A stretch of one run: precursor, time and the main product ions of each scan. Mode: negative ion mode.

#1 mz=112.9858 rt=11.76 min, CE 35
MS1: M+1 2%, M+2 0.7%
mass <- c(68.9954, 112.9852)
y <- c(999, 32)

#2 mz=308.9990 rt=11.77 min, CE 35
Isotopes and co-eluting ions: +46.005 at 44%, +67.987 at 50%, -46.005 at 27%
mass <- c(204.9888, 224.9956, 308.9993, 268.9845, 288.9907, 240.9894, 154.9922, 176.9964, 245.0027, 248.9970, 228.9899, 96.9597, 68.9954, 156.9905, 197.0038, 92.9954, 242.9858, 152.9966, 290.9724, 265.0104, 269.0031, 288.9721)
y <- c(999, 353, 203, 138, 138, 107, 75, 69, 67, 60, 49, 46, 43, 42, 42, 42, 40, 39, 38, 36, 35, 33)

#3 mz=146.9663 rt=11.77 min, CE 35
mass <- c(61.9880, 102.9316, 68.9954, 100.9333)
y <- c(999, 37, 12, 12)

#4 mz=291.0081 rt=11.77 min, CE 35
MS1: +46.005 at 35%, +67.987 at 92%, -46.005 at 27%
mass <- c(186.9983, 166.9918, 116.9952, 207.0042, 204.9886, 270.9809, 92.9953, 202.9922, 291.0077, 270.9998, 250.9931, 130.9920, 230.9872, 227.0111, 178.9924, 108.9903, 222.9985, 142.9920, 154.9922, 180.9890, 250.9760, 208.9836)
y <- c(999, 734, 396, 345, 258, 252, 201, 141, 138, 127, 112, 108, 108, 104, 103, 81, 79, 76, 72, 69, 67, 66)

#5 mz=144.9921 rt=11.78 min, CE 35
mass <- c(100.9333, 99.9256, 116.9282, 80.9955, 83.9306, 115.9204)
y <- c(999, 111, 35, 34, 32, 18)

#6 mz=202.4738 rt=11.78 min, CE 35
mass <- c(116.9281, 116.9953, 182.9870, 99.9254, 117.9283, 154.9922, 108.9903, 75.0048, 100.9257, 92.9953, 132.9904, 161.9967, 112.0000, 61.9881, 66.9987, 80.9649, 100.9332, 139.0007, 68.9954, 119.0112, 99.0049, 95.9972)
y <- c(999, 279, 174, 150, 138, 116, 101, 61, 46, 35, 28, 26, 22, 19, 18, 17, 16, 16, 16, 16, 15, 12)

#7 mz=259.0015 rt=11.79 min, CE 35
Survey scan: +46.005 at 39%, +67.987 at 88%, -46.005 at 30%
mass <- c(154.9920, 174.9981, 192.9887, 259.0011, 218.9870, 238.9933, 190.9920, 195.0050, 145.0074, 196.9836, 230.9858, 142.9921, 68.9954, 147.0058, 92.9953, 170.9872, 126.9995, 116.9951, 198.9993, 186.9817, 130.9921, 238.9769)
y <- c(999, 676, 264, 186, 150, 146, 144, 102, 91, 79, 73, 69, 64, 63, 60, 60, 58, 58, 57, 56, 50, 50)

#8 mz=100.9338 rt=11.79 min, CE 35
mass <- c(100.9331, 83.9304)
y <- c(999, 402)

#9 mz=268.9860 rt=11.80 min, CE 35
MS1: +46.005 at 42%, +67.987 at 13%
mass <- c(268.9849, 108.9903, 228.9890, 116.9953, 248.9788, 164.9964, 248.9953, 182.9870, 154.9922, 92.9954, 144.9904, 220.9839, 185.0029, 180.9894, 132.9903, 178.9920, 204.9890, 137.0016, 205.0093, 104.9954, 68.9955, 140.9956)
y <- c(999, 275, 263, 261, 199, 188, 168, 160, 126, 85, 84, 72, 66, 53, 51, 51, 45, 31, 29, 28, 27, 24)

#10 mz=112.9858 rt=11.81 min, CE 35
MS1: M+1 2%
mass <- c(68.9954, 112.9852)
y <- c(999, 32)

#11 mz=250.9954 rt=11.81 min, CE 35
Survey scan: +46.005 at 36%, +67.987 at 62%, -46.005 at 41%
mass <- c(250.9943, 210.9817, 116.9953, 230.9882, 186.9820, 108.9903, 182.9871, 158.9872, 206.9880, 190.9922, 68.9954, 210.9984, 231.0046, 136.9851, 144.9902, 92.9954, 202.9929, 154.9923, 142.9921, 140.9953, 96.9597, 166.9921)
y <- c(999, 383, 290, 264, 257, 219, 217, 129, 114, 112, 107, 97, 93, 80, 78, 78, 67, 65, 62, 60, 60, 58)

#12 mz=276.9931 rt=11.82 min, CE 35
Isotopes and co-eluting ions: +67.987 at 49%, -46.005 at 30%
mass <- c(192.9890, 276.9925, 212.9960, 216.9893, 256.9848, 236.9961, 164.9964, 228.9898, 116.9953, 144.9903, 162.9986, 257.0026, 205.0090, 92.9953, 140.9954, 168.9905, 172.9849, 236.9807, 208.9859, 233.0049, 188.9966, 169.0078)
y <- c(999, 223, 158, 115, 101, 94, 83, 73, 66, 54, 50, 49, 40, 35, 35, 33, 32, 31, 30, 29, 28, 28)

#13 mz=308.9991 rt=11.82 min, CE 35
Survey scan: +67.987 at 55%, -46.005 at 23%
mass <- c(204.9885, 224.9949, 308.9985, 288.9904, 268.9840, 245.0016, 240.9892, 176.9962, 154.9920, 156.9898, 228.9891, 242.9855, 216.9884, 248.9958, 92.9952, 68.9953, 96.9595, 197.0028, 269.0030, 248.9794, 132.9904, 152.9964)
y <- c(999, 335, 159, 105, 96, 76, 72, 46, 44, 41, 40, 38, 34, 31, 29, 29, 28, 28, 27, 27, 24, 23)

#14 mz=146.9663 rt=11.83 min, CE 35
mass <- c(61.9879, 102.9315)
y <- c(999, 27)

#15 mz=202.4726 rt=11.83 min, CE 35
mass <- c(116.9281, 116.9953, 182.9870, 117.9283, 99.9254, 154.9922, 108.9903, 161.9967, 75.0048, 112.0001, 132.9902, 100.9255, 61.9880, 182.0027, 92.9955, 139.0009, 68.9955, 119.0108, 70.9936, 104.9956, 95.0109, 135.0052)
y <- c(999, 325, 201, 173, 164, 149, 104, 61, 55, 39, 30, 26, 25, 23, 22, 20, 19, 19, 19, 18, 18, 18)

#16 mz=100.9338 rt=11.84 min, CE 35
mass <- c(100.9331, 83.9304)
y <- c(999, 412)

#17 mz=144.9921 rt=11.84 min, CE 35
mass <- c(100.9331, 99.9254, 80.9953, 116.9280, 83.9304, 115.9202)
y <- c(999, 116, 53, 36, 35, 17)

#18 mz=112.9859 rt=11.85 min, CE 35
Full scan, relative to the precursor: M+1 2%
mass <- c(68.9954, 112.9852)
y <- c(999, 33)

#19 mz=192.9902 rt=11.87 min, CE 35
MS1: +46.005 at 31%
mass <- c(192.9889, 128.9966, 152.9959, 102.9332, 78.9996, 68.9954, 58.9934, 144.9901, 130.9391, 108.9902, 104.9954, 116.9954, 101.0040, 132.9904, 172.9852, 173.0018, 65.0030, 94.9936, 53.0030, 92.9954, 68.9976, 164.9960)
y <- c(999, 290, 178, 137, 107, 100, 95, 90, 89, 85, 84, 82, 78, 72, 62, 59, 55, 47, 45, 45, 43, 34)

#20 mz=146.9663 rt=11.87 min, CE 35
mass <- c(61.9880, 102.9316)
y <- c(999, 27)

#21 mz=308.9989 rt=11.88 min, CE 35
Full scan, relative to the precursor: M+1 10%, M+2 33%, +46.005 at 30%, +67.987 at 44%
mass <- c(204.9886, 224.9951, 308.9987, 268.9839, 288.9905, 240.9892, 242.9857, 245.0021, 154.9922, 228.9897, 248.9963, 248.9787, 92.9953, 96.9597, 176.9965, 132.9903, 68.9955, 108.9904, 182.9876, 289.0090, 290.9719, 216.9895)
y <- c(999, 351, 162, 105, 103, 90, 71, 68, 66, 55, 45, 35, 35, 34, 30, 28, 26, 26, 26, 25, 22, 22)

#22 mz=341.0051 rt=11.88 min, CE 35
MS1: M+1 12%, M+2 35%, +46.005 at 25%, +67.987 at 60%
mass <- c(216.9887, 236.9952, 257.0018, 300.9903, 252.9891, 341.0048, 146.9656, 61.9880, 280.9841, 320.9976, 254.9861, 320.9779, 119.9466, 272.9958, 240.9897, 92.9953, 166.9922, 277.0084, 188.9966, 180.9894, 260.9962, 204.9897)
y <- c(999, 708, 187, 169, 138, 136, 122, 119, 119, 117, 115, 103, 76, 66, 64, 60, 59, 55, 55, 53, 49, 45)

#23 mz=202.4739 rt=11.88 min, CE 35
mass <- c(116.9282, 116.9954, 182.9873, 99.9255, 117.9284, 154.9923, 108.9904, 100.9333, 75.0050, 100.9257, 112.0002, 161.9968, 92.9955, 61.9881, 132.9901, 163.0004, 119.0109, 135.0050, 66.9988, 79.9571, 117.0191, 80.9650)
y <- c(999, 287, 150, 148, 135, 87, 67, 56, 39, 29, 28, 28, 26, 23, 20, 18, 16, 15, 15, 15, 15, 14)

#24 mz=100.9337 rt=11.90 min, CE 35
mass <- c(100.9331, 83.9304, 57.0342)
y <- c(999, 409, 7)

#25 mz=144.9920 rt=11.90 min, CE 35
mass <- c(100.9332, 99.9255, 80.9954, 116.9281, 83.9305, 115.9203)
y <- c(999, 110, 45, 35, 31, 18)

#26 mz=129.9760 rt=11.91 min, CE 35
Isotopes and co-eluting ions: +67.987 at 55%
mass <- c(61.9881)
y <- c(999)

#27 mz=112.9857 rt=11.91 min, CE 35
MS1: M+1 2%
mass <- c(68.9954, 112.9852)
y <- c(999, 32)

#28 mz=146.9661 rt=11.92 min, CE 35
mass <- c(61.9880, 102.9316, 68.9954, 100.9332)
y <- c(999, 34, 10, 10)

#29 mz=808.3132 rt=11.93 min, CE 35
mass <- c(146.9656, 112.9853, 468.9912, 356.9960, 281.2471, 476.0225, 119.9467, 196.0125, 415.7222, 146.9868, 161.7954, 144.1033, 254.9863, 244.9855, 120.9834, 117.8603, 126.9352, 109.9708, 88.9024, 89.0681)
y <- c(999, 953, 845, 815, 803, 744, 632, 596, 590, 576, 568, 565, 564, 533, 446, 440, 427, 392, 349, 309)

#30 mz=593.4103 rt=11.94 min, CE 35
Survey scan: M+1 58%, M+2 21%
mass <- c(547.4030, 321.1913, 303.1807, 368.9967, 364.9826, 216.9888, 384.9901, 308.9962, 251.9709, 112.9852, 372.9948, 426.9785, 260.9968, 78.0713, 273.7144, 356.2660, 504.4536, 514.8464)
y <- c(999, 322, 268, 132, 129, 126, 124, 121, 112, 103, 98, 97, 86, 81, 78, 77, 77, 76)

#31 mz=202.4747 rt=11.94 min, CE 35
mass <- c(116.9281, 116.9953, 182.9870, 117.9283, 154.9921, 99.9253, 100.9331, 161.9968, 108.9903, 92.9954, 66.9986, 75.0048, 117.0188, 95.8779, 132.9901, 87.0858)
y <- c(999, 318, 181, 159, 126, 122, 91, 53, 42, 40, 39, 39, 27, 26, 22, 20)

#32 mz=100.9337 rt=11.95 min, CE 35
mass <- c(100.9331, 83.9304)
y <- c(999, 418)

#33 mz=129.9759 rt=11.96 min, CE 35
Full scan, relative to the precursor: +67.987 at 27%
mass <- c(61.9880)
y <- c(999)

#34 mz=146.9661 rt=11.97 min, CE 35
mass <- c(61.9880, 102.9315, 100.9331, 102.9375, 84.9382, 101.9238, 68.9954, 100.9256)
y <- c(999, 229, 84, 52, 32, 27, 21, 11)

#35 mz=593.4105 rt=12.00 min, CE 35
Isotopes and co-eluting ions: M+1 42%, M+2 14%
mass <- c(547.4020, 321.1913, 303.1814, 253.0739, 502.8915, 435.0574, 300.9903, 440.0941, 222.2780, 147.8885, 159.8788, 203.9932, 97.1269, 274.9904, 175.7952)
y <- c(999, 432, 255, 91, 90, 87, 79, 74, 73, 73, 71, 68, 68, 68, 66)

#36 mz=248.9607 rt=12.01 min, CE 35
mass <- c(112.9852, 228.9894, 116.9954)
y <- c(999, 15, 10)

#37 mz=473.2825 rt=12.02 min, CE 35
mass <- c(473.2811, 205.1588, 328.9822, 457.2504, 145.9412, 348.9891, 392.9752, 189.9305, 364.9822, 432.9867, 305.0039, 101.9515, 372.9896, 343.8074, 412.9799, 339.9923, 132.9785, 466.9545, 318.9985, 221.8677, 68.9746)
y <- c(999, 53, 30, 28, 26, 19, 18, 18, 13, 12, 11, 10, 10, 10, 10, 10, 9, 9, 8, 8, 8)

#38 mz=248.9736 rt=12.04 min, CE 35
mass <- c(248.9725, 112.9852, 228.9886, 116.9953, 140.9953, 188.9962, 208.9868, 164.9962, 168.9905, 182.9864, 76.0220, 116.9284, 86.8670, 172.8948, 180.9911)
y <- c(999, 127, 73, 59, 36, 29, 29, 28, 27, 24, 24, 23, 23, 22, 22)

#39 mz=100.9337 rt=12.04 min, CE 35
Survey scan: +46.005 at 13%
mass <- c(100.9331, 83.9304, 57.0342)
y <- c(999, 399, 7)

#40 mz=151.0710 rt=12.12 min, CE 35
mass <- c(88.0667, 106.0773, 86.0510, 151.0704, 107.0500, 133.0594, 79.0196, 63.9620, 74.0626, 94.9240)
y <- c(999, 981, 434, 290, 41, 37, 36, 30, 29, 28)

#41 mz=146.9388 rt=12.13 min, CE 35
mass <- c(61.9880, 102.9328, 58.9586, 118.9658, 102.9484, 130.9391, 90.9710, 100.9330, 56.9429, 59.0136, 100.9257, 86.9496, 102.9376, 84.9306, 68.9954, 74.9382, 106.9438, 75.1026, 136.9023, 139.9115, 54.0039, 82.0775)
y <- c(999, 170, 168, 153, 137, 128, 75, 62, 47, 41, 40, 35, 32, 24, 23, 22, 20, 19, 18, 17, 17, 17)

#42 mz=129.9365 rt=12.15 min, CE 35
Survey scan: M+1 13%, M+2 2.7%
mass <- c(61.9880, 83.9305, 73.1952, 70.4090, 92.4246, 57.3067, 53.1319, 62.9626)
y <- c(999, 52, 44, 40, 39, 38, 38, 36)

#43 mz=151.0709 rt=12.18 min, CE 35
mass <- c(88.0666, 106.0771, 151.0702, 86.0510, 133.0598, 65.0395, 110.9754, 118.8781, 61.9026)
y <- c(999, 911, 417, 290, 29, 29, 27, 25, 24)

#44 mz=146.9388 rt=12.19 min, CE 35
mass <- c(61.9879, 58.9585, 102.9483, 102.9326, 130.9390, 118.9657, 90.9709, 56.9429, 100.9332, 100.9255, 102.9367, 59.0136, 68.9952, 86.9494, 84.9382, 57.0342, 98.9925, 85.0421)
y <- c(999, 138, 80, 65, 57, 46, 40, 40, 30, 28, 22, 20, 14, 13, 12, 12, 11, 11)

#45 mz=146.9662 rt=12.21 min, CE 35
mass <- c(61.9880, 58.9585, 102.9483, 118.9658, 102.9329, 130.9390, 90.9709, 100.9330, 59.0135, 56.9429, 100.9254, 86.9496, 102.9370, 84.9306)
y <- c(999, 100, 96, 67, 51, 45, 35, 31, 29, 28, 20, 14, 12, 11)

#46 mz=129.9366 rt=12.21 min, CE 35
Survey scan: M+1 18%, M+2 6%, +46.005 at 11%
mass <- c(61.9879, 88.0398, 106.9434, 86.0608, 85.9462, 51.9791, 51.0088)
y <- c(999, 82, 45, 41, 33, 32, 28)

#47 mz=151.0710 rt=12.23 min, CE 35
mass <- c(88.0667, 106.0773, 86.0510, 151.0704, 118.8991, 122.9519, 107.0498, 82.0295, 76.8732, 62.9916)
y <- c(999, 888, 385, 361, 39, 38, 35, 35, 30, 23)

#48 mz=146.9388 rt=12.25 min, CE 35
mass <- c(61.9880, 58.9586, 102.9484, 118.9657, 130.9393, 102.9323, 59.0135, 56.9430, 100.9330, 90.9711)
y <- c(999, 68, 50, 28, 25, 19, 15, 15, 14, 13)

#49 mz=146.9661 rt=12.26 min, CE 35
mass <- c(61.9880, 102.9484, 58.9586, 118.9659, 102.9322, 56.9429, 130.9393, 100.9330, 90.9710, 59.0135)
y <- c(999, 43, 42, 24, 21, 18, 17, 16, 14, 11)

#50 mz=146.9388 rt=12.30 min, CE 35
mass <- c(61.9880, 58.9586, 102.9483, 118.9658, 56.9429)
y <- c(999, 44, 32, 18, 13)

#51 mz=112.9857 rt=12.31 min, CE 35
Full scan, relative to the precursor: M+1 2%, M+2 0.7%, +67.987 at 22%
mass <- c(68.9953, 112.9851, 69.0342)
y <- c(999, 32, 10)

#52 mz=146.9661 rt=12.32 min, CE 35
mass <- c(61.9879, 58.9586, 102.9483, 56.9429, 59.0135, 118.9656, 130.9389)
y <- c(999, 42, 31, 14, 13, 12, 12)

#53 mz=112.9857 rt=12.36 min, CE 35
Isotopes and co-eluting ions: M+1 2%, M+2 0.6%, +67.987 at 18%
mass <- c(68.9954, 112.9852)
y <- c(999, 32)

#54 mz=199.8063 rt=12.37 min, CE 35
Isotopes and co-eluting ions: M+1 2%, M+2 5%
mass <- c(162.8385, 164.8354, 199.8043, 109.9025, 110.9102, 125.8727, 61.9880, 93.9088, 59.0135)
y <- c(999, 962, 512, 44, 29, 23, 21, 21, 12)

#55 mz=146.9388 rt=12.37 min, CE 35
mass <- c(61.9880, 58.9586, 102.9484, 59.0135, 56.9429, 102.9333, 118.9661, 90.9712, 130.9392)
y <- c(999, 61, 49, 30, 20, 16, 16, 11, 10)

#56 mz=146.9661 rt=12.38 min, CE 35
mass <- c(61.9880, 58.9586, 102.9483, 56.9429, 59.0134, 102.9331, 130.9394, 118.9660, 90.9711)
y <- c(999, 79, 47, 33, 33, 19, 15, 13, 12)

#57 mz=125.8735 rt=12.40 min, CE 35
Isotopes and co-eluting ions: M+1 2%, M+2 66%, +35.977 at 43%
mass <- c(125.8729, 64.9586, 57.9665)
y <- c(999, 96, 86)

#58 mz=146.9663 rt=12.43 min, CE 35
mass <- c(61.9880, 58.9587, 102.9484, 59.0135, 56.9430, 118.9657)
y <- c(999, 30, 21, 14, 10, 10)

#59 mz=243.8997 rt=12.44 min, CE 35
mass <- c(61.9880, 197.9060, 243.8990, 119.9234, 151.9131, 103.9200)
y <- c(999, 279, 116, 33, 29, 10)

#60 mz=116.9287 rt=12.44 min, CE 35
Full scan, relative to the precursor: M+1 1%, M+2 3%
mass <- c(99.9254, 116.9280, 73.0292, 59.0135)
y <- c(999, 867, 78, 11)

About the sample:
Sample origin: Homo sapiens
MS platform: Thermo Orbitrap Fusion Lumos Tribrid
Sample: method: reversed-phase negative mode; material: pre-infusion CD19 CAR-T cells; clinical group: leukemia; sample source: CAR-T cells; outcome: Short term responders
Dataset: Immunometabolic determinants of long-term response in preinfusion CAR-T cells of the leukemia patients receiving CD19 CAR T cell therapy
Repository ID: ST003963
